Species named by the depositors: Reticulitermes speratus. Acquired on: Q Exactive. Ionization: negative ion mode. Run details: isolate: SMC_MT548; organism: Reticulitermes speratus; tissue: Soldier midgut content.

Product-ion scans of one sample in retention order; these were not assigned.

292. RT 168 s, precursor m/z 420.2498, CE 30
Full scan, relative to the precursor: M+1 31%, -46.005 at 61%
vs, 50-100%	374.2440
s, 15-50%	375.2471, 146.9370
m, 4-15%	280.8682, 190.9275, 174.9546, 162.9811, 103.9186, 102.9475, 99.9242
w, 0-4%	262.8568, 218.8683, 212.8771, 206.9718, 157.9576

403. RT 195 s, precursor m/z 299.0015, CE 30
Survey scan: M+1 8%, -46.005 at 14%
vs, 50-100%	271.0060, 252.9962, 225.0003, 187.9406
s, 15-50%	253.9608, 231.9313, 209.0050, 194.8237, 183.9122, 181.8954, 181.0107, 144.9212, 143.9499, 136.9079, 115.9191, 99.9239
m, 4-15%	241.8747, 209.9689, 208.8386, 164.8485, 116.9265, 92.9181, 70.9916

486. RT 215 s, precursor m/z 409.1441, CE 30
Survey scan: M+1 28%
vs, 50-100%	409.1427, 352.0730
s, 15-50%	378.7302, 353.0769, 308.8796, 308.8077, 280.0527, 268.8522, 224.8610, 218.8664, 210.9481, 204.9932, 178.9759, 146.9371, 103.9187
m, 4-15%	238.1328, 76.0605, 52.9308

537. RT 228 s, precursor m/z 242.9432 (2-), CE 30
vs, 50-100%	174.9548, 146.9599
s, 15-50%	196.9692, 152.9030, 78.9576
m, 4-15%	224.9629, 196.8933, 189.0067, 182.9526, 180.9736, 168.9738, 152.9792, 91.5746
w, 0-4%	209.1561, 130.0070, 129.9083, 93.7345, 93.3092, 78.1766, 69.9620, 68.6795, 60.6185, 60.3619, 53.9103, 51.8501

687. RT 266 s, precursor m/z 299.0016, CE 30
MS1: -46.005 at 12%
vs, 50-100%	271.0056, 252.9955, 225.0007
s, 15-50%	209.0060, 197.0049, 187.9404, 183.9121, 181.8965, 181.0100, 144.9220, 136.9077, 116.9266, 115.9190, 103.9186, 99.9243
m, 4-15%	270.9287, 253.9959, 253.9620, 252.9563, 241.8769, 231.9310, 224.9623, 194.8228, 182.9538, 165.0150, 143.9501, 141.9214, 106.9918

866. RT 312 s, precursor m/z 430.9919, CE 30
vs, 50-100%	3669.9456, 2767.9863, 2199.0405, 1395.9237, 946.9608, 942.6954, 898.5183, 656.6182
s, 15-50%	568.9537

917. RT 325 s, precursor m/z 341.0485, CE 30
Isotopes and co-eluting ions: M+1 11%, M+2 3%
vs, 50-100%	313.0525, 295.0421, 267.0482
s, 15-50%	268.8501, 251.0534, 239.0529, 224.8603, 223.0575, 207.0631, 204.9921, 146.9368, 102.9471
m, 4-15%	296.0438, 249.0677, 210.9487, 206.8443, 204.9574, 197.0043, 128.9810, 103.9185, 91.0380, 90.9319, 69.0153, 52.9497

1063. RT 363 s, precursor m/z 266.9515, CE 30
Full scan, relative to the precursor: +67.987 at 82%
vs, 50-100%	210.9610, 98.9541, 96.9585
s, 15-50%	266.9514, 221.8417, 110.9412
m, 4-15%	222.9612, 182.9655, 176.9937, 176.7937, 166.9708, 140.1415, 139.9133, 103.9181, 98.9622, 92.0050

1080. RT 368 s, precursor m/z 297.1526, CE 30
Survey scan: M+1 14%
vs, 50-100%	297.1521
m, 4-15%	184.9429, 183.1381, 183.0105, 182.9535, 144.9899
w, 0-4%	234.9119, 228.9582, 210.9490, 196.9329, 178.9222, 156.9470

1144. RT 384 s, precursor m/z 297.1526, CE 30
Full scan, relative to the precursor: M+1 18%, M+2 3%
vs, 50-100%	297.1521
m, 4-15%	183.0102, 182.9541
w, 0-4%	206.9183, 190.9213, 184.9430, 183.1387, 156.9471, 150.9822, 144.9901, 94.9933, 66.9650

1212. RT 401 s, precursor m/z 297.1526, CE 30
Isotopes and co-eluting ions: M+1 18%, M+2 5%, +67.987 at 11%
vs, 50-100%	297.1521
m, 4-15%	210.9493, 184.9415, 183.1378, 183.0107, 182.9532, 178.9213, 156.9470, 94.9935
w, 0-4%	239.1210, 216.0094, 206.9173, 184.0200, 168.9376, 150.9806, 144.9899, 71.9109, 68.9526

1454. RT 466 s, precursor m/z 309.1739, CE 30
vs, 50-100%	309.1736, 146.9371
s, 15-50%	262.9211, 236.8780, 216.9149, 178.9770, 134.9864, 103.9185, 102.9472, 96.9584, 78.9577
m, 4-15%	241.8901, 240.9519, 218.8680, 212.8780, 193.8598, 190.9277, 183.9258, 183.8857, 175.8491, 174.8775, 162.1803, 104.9266
w, 0-4%	64.9183

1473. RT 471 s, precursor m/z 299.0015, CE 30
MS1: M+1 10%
vs, 50-100%	271.0061, 252.9960, 225.0003, 209.0054
s, 15-50%	270.9290, 187.9408, 183.9118, 181.0107, 136.9085, 115.9191, 99.9239
m, 4-15%	253.9958, 252.9582, 231.9309, 210.9500, 210.7839, 197.0058, 194.8239, 181.8954, 165.0624, 165.0155, 146.9375, 143.9504, 111.1485, 52.0650

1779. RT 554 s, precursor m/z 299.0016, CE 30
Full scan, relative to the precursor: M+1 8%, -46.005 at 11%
vs, 50-100%	271.0059, 252.9959, 225.0007
s, 15-50%	231.9301, 209.0059, 187.9406, 183.9123, 181.0109, 136.9079, 99.9238
m, 4-15%	261.9018, 252.9560, 197.0046, 194.8228, 183.1376, 181.8965, 165.0151, 143.9502, 115.9190, 92.9183

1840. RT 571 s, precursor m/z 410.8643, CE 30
vs, 50-100%	5991.9629, 2635.8445, 994.5859, 965.4755

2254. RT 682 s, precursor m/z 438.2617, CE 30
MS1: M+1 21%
vs, 50-100%	438.2603, 410.2663, 392.2549
s, 15-50%	399.3503, 332.1573, 246.0726, 211.7746, 170.2086, 103.9184, 78.9574

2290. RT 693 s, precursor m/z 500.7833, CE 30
vs, 50-100%	174.9547, 91.5775
s, 15-50%	297.3619, 134.6112, 102.8080, 91.6239, 91.2904, 53.0745

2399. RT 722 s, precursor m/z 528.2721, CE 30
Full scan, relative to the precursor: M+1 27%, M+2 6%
vs, 50-100%	303.2318
s, 15-50%	304.2341
m, 4-15%	480.3710, 302.7556, 174.9549, 140.0101, 121.8726, 103.9189, 78.9572

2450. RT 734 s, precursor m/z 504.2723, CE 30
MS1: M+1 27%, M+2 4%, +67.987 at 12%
vs, 50-100%	279.2322
m, 4-15%	504.2729, 280.2358, 196.0366, 146.9368, 140.0101, 78.9576
w, 0-4%	242.0429, 206.9714, 190.9278, 153.1862

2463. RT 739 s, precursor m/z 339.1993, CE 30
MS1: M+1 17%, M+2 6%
vs, 50-100%	339.1989
m, 4-15%	270.9288, 183.0110, 146.9370, 102.9470
w, 0-4%	133.9121, 128.8937, 103.9184

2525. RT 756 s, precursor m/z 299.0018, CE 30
vs, 50-100%	271.0063, 252.9961, 225.0003
s, 15-50%	209.0057, 187.9405, 183.9132, 181.8958, 181.0108, 165.0153, 136.9081
m, 4-15%	274.9901, 231.9301, 210.9482, 208.8383, 197.0055, 184.8270, 182.9545, 159.1493, 148.9498, 115.9195, 99.9241, 78.0972, 66.9656, 58.9765, 50.9239

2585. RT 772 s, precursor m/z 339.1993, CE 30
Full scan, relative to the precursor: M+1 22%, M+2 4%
vs, 50-100%	339.1989
m, 4-15%	146.9370, 102.9472
w, 0-4%	293.0638, 292.9012, 270.9294, 201.2252, 184.0179, 183.9129, 183.0099, 179.2108, 150.1468, 132.0839, 103.9187

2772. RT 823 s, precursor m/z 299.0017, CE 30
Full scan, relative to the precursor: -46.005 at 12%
vs, 50-100%	271.0067, 252.9957, 225.0007
s, 15-50%	209.0048, 197.0056, 187.9409, 183.9118, 181.0106, 144.9222, 115.9193
m, 4-15%	253.9967, 252.9572, 242.3046, 231.9310, 203.8437, 184.9508, 181.8959, 161.9329, 128.9780, 125.0379, 103.9186, 99.9241, 89.8784, 83.1161

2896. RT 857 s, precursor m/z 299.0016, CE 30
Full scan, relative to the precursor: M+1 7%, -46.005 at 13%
vs, 50-100%	271.0068, 252.9957, 225.0004, 183.9119
s, 15-50%	253.9592, 209.0056, 194.8226, 187.9409, 181.8966, 181.0106, 136.9082, 115.9188, 99.9239
m, 4-15%	231.9301, 210.9493, 207.9523, 197.0058, 196.1256, 165.0164, 144.9214, 143.9502, 79.8731, 59.0524

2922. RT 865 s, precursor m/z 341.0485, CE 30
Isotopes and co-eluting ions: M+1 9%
vs, 50-100%	313.0535, 295.0424, 267.0474, 251.0528
s, 15-50%	239.0533, 224.8603, 223.0581, 207.0626
m, 4-15%	341.0473, 337.3759, 314.0574, 296.0462, 268.8493, 249.0659, 225.0009, 210.9487, 206.8442, 204.9917, 197.0060, 161.0013, 146.9367, 145.9407, 136.9083, 103.9186, 102.9474, 94.9156, 91.0384, 78.9575

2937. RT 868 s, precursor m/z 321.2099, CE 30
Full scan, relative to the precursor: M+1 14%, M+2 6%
vs, 50-100%	321.2094, 174.9548, 146.9596
s, 15-50%	146.9370, 96.9585
m, 4-15%	228.9409, 189.0063, 102.9471
w, 0-4%	268.1331, 175.9580, 174.9319, 157.1731, 139.9204, 125.9855, 115.9194, 70.0927, 68.8836

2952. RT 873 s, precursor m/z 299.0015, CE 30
vs, 50-100%	271.0057, 252.9957, 225.0003
s, 15-50%	209.0048, 197.0056, 187.9408, 183.9127, 181.0105, 136.9085, 115.9192
m, 4-15%	272.0080, 253.9968, 250.2309, 181.8967, 103.9185, 99.9241, 77.9645

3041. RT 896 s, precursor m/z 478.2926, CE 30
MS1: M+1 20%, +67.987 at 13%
vs, 50-100%	281.2478
s, 15-50%	249.0663, 91.0383
m, 4-15%	478.2918, 454.0827, 341.1096, 282.2510, 196.0366, 174.9552, 146.9370, 144.9410, 136.9083, 93.0860, 89.0226, 78.9574
w, 0-4%	91.0185, 63.9736, 51.9355

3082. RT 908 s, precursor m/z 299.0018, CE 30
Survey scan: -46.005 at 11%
vs, 50-100%	271.0063, 252.9961, 225.0008, 209.0061
s, 15-50%	231.9305, 187.9405, 183.9118, 181.8968, 181.0104, 115.9192, 99.9238
m, 4-15%	258.8302, 252.9572, 210.9478, 197.0049, 194.8231, 171.9230, 165.0162, 144.9218, 143.9498, 136.9084, 103.9188, 56.0439

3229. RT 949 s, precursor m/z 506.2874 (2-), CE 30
vs, 50-100%	281.2477
s, 15-50%	282.2517, 174.9548, 91.5762
m, 4-15%	604.1078, 506.2833, 400.3089, 333.3175, 273.9186, 238.0762, 203.5387, 117.8590, 86.7878, 84.9189, 79.1573, 72.8942

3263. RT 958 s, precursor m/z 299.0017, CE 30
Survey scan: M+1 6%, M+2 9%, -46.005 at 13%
vs, 50-100%	271.0063, 252.9963, 225.0006
s, 15-50%	209.0054, 187.9402, 183.9119, 181.8961, 181.0109, 115.9188
m, 4-15%	296.9898, 278.8963, 231.9300, 210.9478, 197.0055, 194.8239, 165.0159, 144.9223, 143.9497, 136.9071, 99.9240, 77.0563

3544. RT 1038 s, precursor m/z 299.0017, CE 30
vs, 50-100%	271.0061, 252.9958, 225.0005, 209.0050
s, 15-50%	231.9306, 197.0058, 187.9402, 183.9119, 181.8960, 181.0105, 115.9193
m, 4-15%	210.9489, 209.9692, 168.9171, 166.9084, 165.0159, 154.8979, 144.9214, 143.9490, 136.9088, 129.0047, 116.9272, 109.0609, 99.9240

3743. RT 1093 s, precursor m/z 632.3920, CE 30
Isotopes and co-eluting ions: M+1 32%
vs, 50-100%	281.2467, 171.1013
s, 15-50%	632.3914, 146.9370
m, 4-15%	187.7917, 174.9539, 172.1048, 128.0357, 69.9748, 57.9772

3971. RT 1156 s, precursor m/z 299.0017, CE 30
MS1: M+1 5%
vs, 50-100%	271.0060, 252.9962, 225.0007, 209.0058
s, 15-50%	187.9412, 183.9121, 181.8962, 181.0105, 136.9081, 115.9192, 99.9239
m, 4-15%	252.1333, 231.9317, 197.0054, 194.8233, 182.9548, 175.9396, 165.0153, 127.0739, 116.9267, 103.9186

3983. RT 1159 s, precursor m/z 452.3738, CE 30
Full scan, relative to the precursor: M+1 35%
vs, 50-100%	171.1015
m, 4-15%	174.9551, 172.1043, 120.9806, 103.9186
w, 0-4%	397.3870, 305.1166, 246.1597, 135.1194, 125.0941, 112.9836, 103.9032, 72.8829

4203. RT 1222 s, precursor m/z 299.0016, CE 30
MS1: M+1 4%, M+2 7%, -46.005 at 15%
vs, 50-100%	271.0064, 252.9955, 225.0004, 183.9123
s, 15-50%	231.9301, 209.0059, 187.9400, 181.8956, 181.0105, 144.9219, 136.9081, 115.9190, 99.9241
m, 4-15%	197.0041, 194.8225, 143.9502, 136.9266, 123.8706, 65.0691

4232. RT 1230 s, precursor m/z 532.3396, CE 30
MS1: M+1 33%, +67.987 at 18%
vs, 50-100%	335.2943
s, 15-50%	336.2980
m, 4-15%	532.3406, 481.7397, 472.7177, 331.6786, 250.1519, 235.9983, 174.9549, 68.0481

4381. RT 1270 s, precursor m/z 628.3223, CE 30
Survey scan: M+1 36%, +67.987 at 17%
vs, 50-100%	335.2948
s, 15-50%	560.3322, 336.2991
m, 4-15%	590.1134, 525.2686, 310.3395, 190.9268, 174.9548, 146.9365, 140.0101, 78.9577, 72.9396

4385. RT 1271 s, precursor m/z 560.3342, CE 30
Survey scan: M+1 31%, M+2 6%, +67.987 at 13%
vs, 50-100%	335.2948
s, 15-50%	336.2983
m, 4-15%	560.3340, 242.0427, 196.0365, 140.0103, 78.9577

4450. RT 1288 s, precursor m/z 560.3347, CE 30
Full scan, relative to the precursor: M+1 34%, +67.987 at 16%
vs, 50-100%	335.2943
s, 15-50%	336.2983
m, 4-15%	278.2884, 242.0426, 195.8261, 167.9658, 146.9376, 112.9849, 109.0249

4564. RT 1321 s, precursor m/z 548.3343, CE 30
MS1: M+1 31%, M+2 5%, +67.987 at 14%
vs, 50-100%	323.2944
m, 4-15%	548.3353, 418.3500, 334.2923, 324.2967, 315.2873, 275.1180, 196.0377, 188.9484, 174.9559, 139.1376, 103.0288

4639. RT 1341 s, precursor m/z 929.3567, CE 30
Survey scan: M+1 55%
vs, 50-100%	929.3495, 78.9575
s, 15-50%	592.6034, 571.1642, 274.9194, 196.1614, 179.1856, 163.1336, 146.9363, 137.9532

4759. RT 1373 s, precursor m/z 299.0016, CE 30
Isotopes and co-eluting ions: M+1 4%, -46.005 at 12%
vs, 50-100%	271.0063, 252.9956, 183.9122
s, 15-50%	225.0002, 209.0050, 197.0060, 194.8227, 187.9403, 181.8961, 181.0103, 136.9085, 115.9190, 99.9243
m, 4-15%	231.9313, 165.0163, 146.8212, 144.9218, 103.9185

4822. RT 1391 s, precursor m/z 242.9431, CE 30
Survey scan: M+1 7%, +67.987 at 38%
vs, 50-100%	174.9548, 146.9596
s, 15-50%	189.0068, 152.9029
m, 4-15%	196.9689, 196.8933, 158.9767, 130.9820, 118.9646, 115.9192, 78.9574
w, 0-4%	180.0603, 175.9583, 103.9190, 69.9917

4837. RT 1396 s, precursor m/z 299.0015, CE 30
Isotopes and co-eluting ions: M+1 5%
vs, 50-100%	271.0058, 252.9956, 225.0003, 209.0045, 183.9123
s, 15-50%	197.0064, 187.9408, 181.8956, 181.0108, 144.9209, 136.9081, 115.9183, 99.9241
m, 4-15%	279.3387, 231.9306, 208.8401, 194.8237, 165.0154, 103.9186, 85.8997, 51.0698

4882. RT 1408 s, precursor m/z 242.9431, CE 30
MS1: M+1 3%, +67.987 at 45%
vs, 50-100%	174.9548, 146.9596
s, 15-50%	189.0069, 152.9031
m, 4-15%	196.9688, 196.8928, 130.9816, 118.9646, 115.9187, 78.9577
w, 0-4%	175.9583, 158.9770, 147.9624, 103.9184, 102.9872

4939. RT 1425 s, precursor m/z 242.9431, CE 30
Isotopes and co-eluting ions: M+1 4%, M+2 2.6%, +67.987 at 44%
vs, 50-100%	174.9547, 146.9596
s, 15-50%	189.0074, 152.9032
m, 4-15%	196.9693, 130.9819, 118.9646, 78.9575
w, 0-4%	196.8940, 175.9583, 158.9771, 147.9625

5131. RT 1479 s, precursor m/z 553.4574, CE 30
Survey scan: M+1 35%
vs, 50-100%	336.3264, 228.0266, 170.1170, 143.1261, 120.0131, 77.0683

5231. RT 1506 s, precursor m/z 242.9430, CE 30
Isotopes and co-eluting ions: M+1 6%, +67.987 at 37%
vs, 50-100%	174.9548, 146.9596
s, 15-50%	189.0068
m, 4-15%	158.9765, 152.9030, 130.9820, 118.9644, 78.9574
w, 0-4%	232.0806, 196.9708, 180.9735, 177.9953, 175.9571, 152.9790, 140.9467, 131.8583, 102.9871

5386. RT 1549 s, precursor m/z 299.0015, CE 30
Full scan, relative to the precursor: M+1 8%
vs, 50-100%	271.0067, 252.9955, 225.0005, 209.0056, 187.9405, 183.9117
s, 15-50%	231.9311, 197.0053, 181.8962, 181.0107, 165.0153, 136.9081, 115.9191, 99.9242
m, 4-15%	253.9980, 194.8235, 180.8982, 144.9218, 73.0960, 54.9670

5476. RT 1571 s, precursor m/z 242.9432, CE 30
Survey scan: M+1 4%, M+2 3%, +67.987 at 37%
vs, 50-100%	174.9547, 146.9595
s, 15-50%	189.0067, 152.9029
m, 4-15%	196.9702, 196.8935, 158.9771, 130.9819, 118.9645, 115.9190, 78.9574
w, 0-4%	102.9866
